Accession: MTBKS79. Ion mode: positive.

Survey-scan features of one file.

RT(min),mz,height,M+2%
39.24,380.032,1.7e5,-
39.24,520.339,9.4e4,-
39.36,378.035,6.1e5,-
39.40,380.032,1.8e5,-
39.40,236.184,1.0e5,-
39.46,478.292,8.4e4,-
39.59,236.184,1.2e5,-
39.62,378.035,6.3e5,-
39.72,236.184,9.0e4,-
39.91,520.340,1.9e5,-
39.91,338.341,8.8e4,-
39.98,378.035,6.5e5,-
39.98,235.180,5.0e5,-
40.01,380.032,2.0e5,-
40.05,338.341,8.8e4,-
40.08,235.180,5.1e5,-
40.21,338.342,9.3e4,-
40.27,236.184,1.1e5,-
40.34,377.041,1.2e5,-
40.34,338.341,9.5e4,-
40.43,833.518,1.0e5,-
40.49,432.238,4.2e5,-
40.49,415.211,2.7e5,-
40.49,532.290,1.5e5,-
40.49,790.242,1.5e5,80
40.49,846.443,9.1e4,-
40.52,235.180,5.0e5,-
40.52,380.032,1.8e5,-
40.58,338.342,1.1e5,-
40.62,378.035,6.2e5,-
40.84,1119.726,1.7e5,-
40.90,235.180,5.4e5,-
41.00,380.032,2.0e5,-
41.13,378.035,6.2e5,-
41.25,454.293,1.5e5,-
41.29,378.035,6.7e5,-
41.32,236.184,1.2e5,-
41.32,338.342,8.0e4,-
41.38,377.041,1.3e5,-
41.41,779.542,1.6e5,-
41.47,1120.729,6.9e4,-
41.53,236.184,1.1e5,-
41.69,378.035,6.3e5,-
41.69,235.180,5.1e5,-
41.69,338.342,7.7e4,-
41.81,496.340,1.8e5,-
41.87,235.180,5.3e5,-
41.87,380.032,1.9e5,-
42.02,378.035,6.6e5,-
42.02,778.539,3.1e5,-
42.02,377.041,1.2e5,-
42.15,378.035,6.6e5,-
42.15,235.180,5.3e5,-
42.15,380.032,2.0e5,-
42.15,377.041,1.2e5,-
42.37,380.032,1.9e5,-
42.47,236.184,1.1e5,-
42.63,378.035,6.6e5,-
42.63,235.180,5.3e5,-
42.63,380.032,1.9e5,-
42.63,377.041,1.3e5,-
42.82,236.184,1.1e5,-
42.91,236.184,1.2e5,-
42.98,378.035,7.0e5,28
43.10,726.507,1.5e5,-
43.10,702.507,8.7e4,-
43.17,235.179,1.3e5,-
43.20,377.041,1.3e5,-
43.20,379.038,8.7e4,-
43.29,378.035,6.6e5,-
43.29,235.180,5.4e5,-
43.29,380.032,2.0e5,-
43.42,236.184,1.2e5,-
43.48,380.032,2.0e5,-
43.61,236.184,1.1e5,-
43.64,712.500,8.4e4,-
43.74,378.035,7.0e5,-
43.74,685.480,2.6e5,-
43.86,235.180,5.5e5,-
43.99,378.035,7.1e5,-
43.99,235.180,5.6e5,-
43.99,380.032,2.2e5,-
44.15,378.035,6.7e5,-
44.15,709.481,3.3e5,-
44.18,954.616,1.3e5,-
44.21,236.184,1.2e5,-
44.31,613.483,1.4e5,-
44.31,236.184,1.2e5,-
44.37,378.035,6.9e5,-
44.37,380.032,2.1e5,-
44.37,686.484,1.0e5,-
44.50,235.180,5.6e5,-
44.50,955.619,7.4e4,-
44.59,236.184,1.2e5,-
44.69,378.035,7.1e5,-
44.69,711.496,1.4e5,-
44.69,377.041,1.4e5,-
44.72,235.180,5.8e5,-
45.04,710.484,1.2e5,-
45.10,716.568,8.8e4,-
45.19,236.184,1.0e5,-
45.28,378.035,6.8e5,-
45.28,235.180,5.8e5,-
45.28,377.041,1.2e5,-
45.31,380.032,2.2e5,15
45.47,707.465,3.2e5,-
45.72,378.035,6.7e5,32
45.75,708.468,1.3e5,-
45.75,236.184,1.1e5,-
46.16,235.180,5.4e5,-
46.22,377.041,1.3e5,-
46.29,378.035,7.1e5,-
46.51,377.041,1.3e5,-
46.54,378.035,7.1e5,-
46.54,380.032,2.1e5,15
46.66,236.184,1.3e5,-
46.82,378.035,7.0e5,-
46.91,235.180,5.4e5,-
46.91,380.032,2.1e5,-
46.94,379.038,9.9e4,-
47.19,235.180,5.7e5,-
47.22,380.032,2.0e5,-
47.25,724.492,1.3e5,-
47.31,378.035,6.9e5,-
47.31,377.041,1.4e5,-
47.44,235.180,5.6e5,-
47.53,379.038,1.0e5,-
47.59,235.180,5.9e5,-
47.65,378.035,7.1e5,-
47.65,380.032,2.2e5,-
47.80,378.035,7.0e5,-
47.99,377.041,1.3e5,-
48.02,378.035,7.2e5,-
48.05,236.184,1.3e5,-
48.21,378.035,7.3e5,-
48.24,716.568,2.5e5,-
48.30,377.041,1.3e5,-
48.39,377.041,1.4e5,-
48.49,235.180,5.8e5,-
48.68,378.035,7.3e5,-
48.68,377.041,1.3e5,-
48.83,379.038,1.0e5,-
48.90,380.032,2.0e5,-
49.31,380.032,2.3e5,13
49.31,236.184,1.3e5,-
49.50,377.041,1.3e5,-
49.56,379.038,1.1e5,-
49.56,747.505,6.3e4,-
49.59,380.032,2.3e5,-
49.62,235.180,6.3e5,-
49.62,585.451,1.6e5,11
49.68,764.531,1.7e5,18
49.84,378.035,8.2e5,29
49.84,377.041,1.5e5,-
49.91,236.184,1.4e5,-
50.13,378.035,7.7e5,-
50.16,235.180,6.2e5,-
50.26,236.184,1.4e5,-
50.35,732.529,7.3e4,-
50.39,732.562,6.1e5,8
50.45,235.180,6.0e5,-
50.45,380.032,2.4e5,-
50.64,235.180,6.0e5,-
50.80,235.180,6.2e5,-
50.80,380.032,2.3e5,-
50.94,380.032,2.3e5,-
50.97,235.180,6.5e5,-
51.06,378.035,8.1e5,-
51.12,780.555,6.4e4,-
51.15,379.038,1.2e5,-
51.30,235.180,6.7e5,-
51.30,377.041,1.6e5,-
51.33,732.562,4.7e5,7
51.33,380.032,2.8e5,-
51.39,236.184,1.3e5,-
51.39,379.038,1.3e5,-
51.48,378.035,8.8e5,-
51.60,391.284,6.0e4,-
51.63,235.180,7.0e5,-
51.63,379.038,1.3e5,-
51.71,379.038,1.3e5,-
51.71,391.284,9.7e4,-
51.77,236.184,1.6e5,-
51.82,377.041,1.9e5,-
51.82,391.284,1.0e5,-
51.85,378.035,9.4e5,-
51.85,380.032,2.7e5,-
51.85,842.673,1.5e5,-
51.91,236.184,1.5e5,-
52.02,956.632,6.1e4,15
52.05,236.184,1.4e5,-
52.08,843.676,8.0e4,-
52.17,378.035,8.7e5,-
52.17,380.032,2.6e5,-
52.20,1123.606,9.2e4,-
52.33,236.184,1.5e5,-
52.36,794.578,6.5e4,-
52.46,1123.680,8.2e5,-
52.46,235.180,6.3e5,-
52.51,607.291,2.2e6,7
